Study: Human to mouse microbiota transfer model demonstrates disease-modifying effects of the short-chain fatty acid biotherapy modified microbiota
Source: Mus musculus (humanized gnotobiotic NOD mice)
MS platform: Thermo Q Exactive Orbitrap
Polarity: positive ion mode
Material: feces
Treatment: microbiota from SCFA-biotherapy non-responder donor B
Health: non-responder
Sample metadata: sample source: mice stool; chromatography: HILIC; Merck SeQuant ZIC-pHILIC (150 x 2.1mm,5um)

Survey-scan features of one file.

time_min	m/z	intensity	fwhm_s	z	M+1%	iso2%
9.79	202.0716	1.5e6	35	-	-	-
9.79	535.2730	1.3e6	16	-	-	-
9.79	168.0772	1.2e6	18	-	-	-
9.80	138.0552	1.9e6	21	-	-	-
9.80	333.1418	1.4e6	52	-	-	-
9.80	278.1028	1.3e6	40	-	-	-
9.80	134.0815	1.3e6	15	-	-	-
9.80	354.1662	1.0e6	34	-	-	-
9.82	248.1497	4.1e6	27	-	-	-
9.82	293.1237	1.5e6	12	-	-	-
9.83	260.0670	5.0e6	17	1	17	-
9.83	154.0979	3.4e6	16	-	-	-
9.83	231.0977	1.5e6	26	-	-	-
9.83	397.1616	1.3e6	32	-	-	-
9.83	423.1793	1.0e6	39	-	-	-
9.85	254.1241	2.5e6	35	-	-	-
9.85	320.1342	2.5e6	25	-	-	-
9.85	166.0675	2.2e6	13	-	-	-
9.85	383.1818	1.8e6	30	-	-	-
9.85	329.0850	1.5e6	19	-	-	-
9.85	261.1448	1.1e6	36	-	-	-
9.85	209.0926	1.1e6	25	-	-	-
9.85	318.1185	1.0e6	33	-	-	-
9.85	373.1613	1.0e6	8	-	-	-
9.86	253.1184	3.5e6	32	-	-	-
9.86	237.1601	3.2e6	25	-	-	-
9.86	154.0869	3.1e6	14	-	-	-
9.86	305.1712	3.0e6	24	-	-	-
9.86	183.0770	1.5e6	43	-	-	-
9.86	402.1762	1.3e6	15	-	-	-
9.86	346.1492	1.2e6	33	-	-	-
9.88	166.0983	3.3e6	8	-	-	-
9.88	131.0494	2.7e6	15	-	-	-
9.88	161.0925	1.7e6	15	-	-	-
9.88	148.0608	1.6e6	18	-	-	-
9.88	357.1661	1.3e6	21	-	-	-
9.88	324.1092	1.1e6	21	-	-	-
9.88	166.0324	1.0e6	5	-	-	-
9.89	292.1403	4.4e6	91	-	-	-
9.89	103.0543	4.0e6	14	-	-	-
9.89	149.0601	3.1e6	12	-	-	-
9.89	414.1394	2.5e6	19	-	-	-
9.89	336.1292	2.1e6	22	-	-	-
9.89	164.0744	1.8e6	15	-	-	-
9.89	244.0813	1.7e6	43	-	-	-
9.89	439.1726	1.5e6	24	-	-	-
9.89	113.0347	1.3e6	14	-	-	-
9.89	331.1660	1.3e6	9	-	-	-
9.89	240.1088	1.3e6	37	-	-	-
9.89	394.1702	1.2e6	30	-	-	-
9.89	245.0772	1.2e6	19	-	-	-
9.89	472.1812	1.1e6	15	-	-	-
9.91	392.1819	4.0e6	18	1	24	-
9.91	309.1810	3.0e6	25	-	-	-
9.91	118.0653	2.5e6	15	-	-	-
9.91	232.1297	2.1e6	51	-	-	-
9.91	209.1288	1.3e6	17	-	-	-
9.91	267.0975	1.3e6	28	-	-	-
9.91	445.1914	1.2e6	25	-	-	-
9.91	408.2018	1.0e6	7	-	-	-
9.91	385.1620	9.9e5	4	-	-	-
9.92	167.0830	2.8e6	16	-	-	-
9.92	444.1872	1.8e6	19	-	-	-
9.92	309.1068	1.7e6	25	-	-	-
9.92	387.1770	1.5e6	15	-	-	-
9.92	210.0507	1.4e6	19	-	-	-
9.94	126.0663	3.3e6	15	-	-	-
9.94	166.1059	2.4e6	14	-	-	-
9.94	166.0631	2.3e6	9	-	-	-
9.94	469.2645	1.2e6	11	-	-	-
9.94	392.1569	1.0e6	19	-	-	-
9.94	456.1204	1.0e6	10	-	-	-
9.94	188.0690	9.9e5	13	-	-	-
9.95	129.1050	3.8e6	15	-	-	-
9.95	166.0750	3.5e6	12	-	-	-
9.95	166.1013	3.4e6	13	-	-	-
9.95	187.0911	2.0e6	16	-	-	-
9.95	313.1154	1.6e6	22	-	-	-
9.95	598.2138	1.5e6	13	-	-	-
9.95	542.3427	1.5e6	53	-	-	-
9.95	208.0834	1.2e6	32	-	-	-
9.95	304.1391	1.1e6	71	-	-	-
9.95	120.0899	1.1e6	8	-	-	-
9.95	382.1495	9.9e5	23	-	-	-
9.97	371.1456	1.8e6	20	-	-	-
9.97	280.1044	1.5e6	26	-	-	-
9.97	207.0799	1.4e6	28	-	-	-
9.97	599.2185	1.0e6	5	-	-	-
9.98	468.2602	2.7e6	16	-	-	-
9.98	201.0958	1.9e6	18	-	-	-
9.98	332.1705	1.4e6	19	-	-	-
9.98	107.0493	1.3e6	13	-	-	-
10.00	206.0663	3.6e6	16	-	-	-
10.00	270.1097	2.9e6	20	-	-	-
10.00	166.1157	1.2e6	8	-	-	-
10.00	389.2399	1.2e6	32	-	-	-
10.01	426.2243	3.9e6	24	1	29	-
10.01	381.1661	1.6e6	45	-	-	-
10.01	198.1133	1.0e6	34	-	-	-
10.01	129.0548	9.9e5	18	-	-	-
10.03	358.1629	2.6e6	43	-	-	-
10.03	148.1124	2.4e6	15	-	-	-
10.03	190.0983	2.4e6	14	-	-	-
10.04	219.1138	1.9e6	14	-	-	-
10.04	395.1817	1.3e6	10	-	-	-
10.06	230.9941	1.7e6	15	-	-	-
10.06	415.1800	1.5e6	15	-	-	-
10.06	137.0270	1.2e6	40	-	-	-
10.06	421.3068	1.1e6	32	-	-	-
10.06	458.2143	1.1e6	10	-	-	-
10.06	397.1689	9.8e5	8	-	-	-
10.07	541.3397	4.8e6	47	-	-	-
10.07	300.1572	2.7e6	14	-	-	-
10.07	404.1550	1.4e6	59	-	-	-
10.07	257.1505	1.2e6	15	-	-	-
10.07	410.1668	1.0e6	8	-	-	-
10.09	455.1166	3.3e6	18	-	-	-
10.09	367.1663	1.9e6	48	-	-	-
10.09	199.1082	1.8e6	18	-	-	-
10.09	239.1395	1.8e6	21	-	-	-
10.09	247.0813	9.9e5	13	-	-	-
10.09	145.0498	9.8e5	13	-	-	-
10.10	281.1117	3.9e6	19	-	-	-
10.10	224.1144	3.5e6	20	-	-	-
10.10	238.0938	3.5e6	19	-	-	-
10.10	266.1245	1.6e6	33	-	-	-
10.10	173.0810	1.3e6	25	-	-	-
10.10	252.9757	1.3e6	13	-	-	-
10.10	335.1459	1.3e6	24	-	-	-
10.10	338.1237	1.3e6	25	-	-	-
10.12	485.2516	2.2e6	20	1	43	-
10.12	249.1488	1.3e6	44	-	-	-
10.12	352.1538	1.2e6	14	-	-	-
10.13	260.1497	3.6e6	39	-	-	-
10.13	294.1196	2.2e6	34	-	-	-
10.13	195.0876	2.0e6	12	-	-	-
10.13	172.1086	1.1e6	12	-	-	-
10.13	195.1237	1.0e6	12	-	-	-
10.13	216.1342	9.9e5	23	-	-	-
10.15	304.1656	3.2e6	17	-	-	-
10.15	222.0878	2.2e6	29	-	-	-
10.15	159.0281	1.4e6	14	-	-	-
10.15	268.0814	1.4e6	71	-	-	-
10.16	204.1184	3.8e6	10	-	-	-
10.18	194.0817	4.7e6	32	-	-	-
10.18	364.1362	1.3e6	16	-	-	-
10.19	113.0541	2.7e6	15	-	-	-
10.19	285.1700	2.6e6	35	-	-	-
10.19	200.1288	1.8e6	16	-	-	-
10.19	279.1708	1.4e6	15	-	-	-
10.19	370.1760	1.0e6	11	-	-	-
10.21	243.0873	4.2e6	25	-	-	-
10.21	307.1323	3.6e6	14	-	-	-
10.21	229.1021	2.5e6	13	-	-	-
10.21	337.1391	2.5e6	40	-	-	-
10.21	325.1626	1.3e6	26	-	-	-
10.21	233.0661	1.3e6	18	-	-	-
10.22	114.0664	3.6e6	17	-	-	-
10.22	452.1661	1.4e6	17	-	-	-
10.22	329.1462	1.3e6	5	-	-	-
10.22	371.1815	1.2e6	15	-	-	-
10.22	285.1442	1.1e6	39	-	-	-
10.24	275.1971	4.5e6	15	-	-	-
10.24	204.0462	2.5e6	6	-	-	-
10.24	160.0608	1.9e6	15	-	-	-
10.24	226.1188	1.8e6	16	-	-	-
10.24	362.1072	1.5e6	16	-	-	-
10.24	299.1606	1.4e6	55	-	-	-
10.24	382.1492	1.2e6	9	-	-	-
10.25	455.1893	4.4e6	10	1	35	-
10.25	314.1598	2.9e6	44	-	-	-
10.25	306.1553	2.2e6	19	-	-	-
10.25	432.1506	1.2e6	53	-	-	-
10.25	414.2024	1.2e6	21	-	-	-
10.27	198.0879	4.1e6	27	-	-	-
10.27	283.1284	3.0e6	30	-	-	-
10.27	453.1597	2.9e6	15	-	-	-
10.27	431.1789	2.7e6	14	-	-	-
10.27	204.0125	1.9e6	13	-	-	-
10.27	218.0485	1.4e6	26	-	-	-
10.27	184.1085	1.2e6	14	-	-	-
10.27	225.0872	1.1e6	27	-	-	-
10.29	258.1453	3.1e6	20	-	-	-
10.29	266.1866	1.9e6	23	-	-	-
10.29	319.1523	1.3e6	5	-	-	-
10.29	151.0967	1.2e6	14	-	-	-
10.30	174.1130	2.2e6	15	-	-	-
10.30	250.0800	1.8e6	10	-	-	-
10.30	465.1969	1.8e6	11	-	-	-
10.30	219.0977	1.8e6	26	-	-	-
10.30	358.1976	1.3e6	5	-	-	-
10.30	226.0920	1.3e6	10	-	-	-
10.30	263.0646	1.2e6	13	-	-	-
10.30	368.1560	1.0e6	14	-	-	-
10.32	178.0614	3.6e6	21	-	-	-
10.32	309.1444	3.0e6	24	-	-	-
10.32	175.0258	2.7e6	13	-	-	-
10.32	176.0182	2.3e6	11	-	-	-
10.32	110.0602	1.3e6	24	-	-	-
10.32	348.1292	1.2e6	43	-	-	-
